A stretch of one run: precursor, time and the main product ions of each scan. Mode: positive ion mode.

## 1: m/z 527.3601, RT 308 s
strong (>30%): 211.135 357.191 381.267
medium (5-30%): 169.048 187.058 212.135 245.110 358.185 382.271
weak (<5%): 168.083

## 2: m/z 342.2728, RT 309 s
strong (>30%): 159.069 172.081 324.237 340.228
medium (5-30%): 160.077 173.080 186.065 200.111 210.091 238.131

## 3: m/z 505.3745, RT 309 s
strong (>30%): 135.120 153.131 171.141
medium (5-30%): 97.065 107.089 154.136 172.147
weak (<5%): 111.115

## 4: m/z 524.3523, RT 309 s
strong (>30%): 153.126 211.135 357.193 381.265
medium (5-30%): 101.101 111.124 171.143 173.984 299.111 400.405

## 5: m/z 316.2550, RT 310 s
strong (>30%): 159.072 175.067 314.216
medium (5-30%): 160.074 162.063 172.079 173.088 186.092 188.074 298.220

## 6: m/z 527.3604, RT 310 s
strong (>30%): 211.136 357.195 381.269 382.266
medium (5-30%): 169.050 187.066 212.137 358.192 385.195 411.194

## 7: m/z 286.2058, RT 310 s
strong (>30%): 175.066 186.060
medium (5-30%): 146.060 147.073 159.075 172.087 174.055 187.070 188.085 202.092

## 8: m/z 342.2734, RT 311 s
strong (>30%): 159.072 172.082 173.084 184.079 324.232 340.231
medium (5-30%): 160.081 174.060 183.064 225.113

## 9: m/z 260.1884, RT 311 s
strong (>30%): 159.067 175.067 186.059 188.070
medium (5-30%): 104.051 146.066 147.067 187.060 189.088 258.152

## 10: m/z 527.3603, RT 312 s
strong (>30%): 211.136 357.194 381.268
medium (5-30%): 169.057 187.058 212.135 313.103 358.194 382.271
weak (<5%): 383.270

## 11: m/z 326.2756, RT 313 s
strong (>30%): 172.080 198.098 324.238
medium (5-30%): 159.072 160.080 173.087 184.082 185.088 186.097 199.103

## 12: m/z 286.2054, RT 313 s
strong (>30%): 175.069 186.063 188.077
medium (5-30%): 143.961 174.061 176.074 187.064 200.071 201.080 202.088

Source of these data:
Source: Pseudomonas aeruginosa
MS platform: microTOF LC
Sample: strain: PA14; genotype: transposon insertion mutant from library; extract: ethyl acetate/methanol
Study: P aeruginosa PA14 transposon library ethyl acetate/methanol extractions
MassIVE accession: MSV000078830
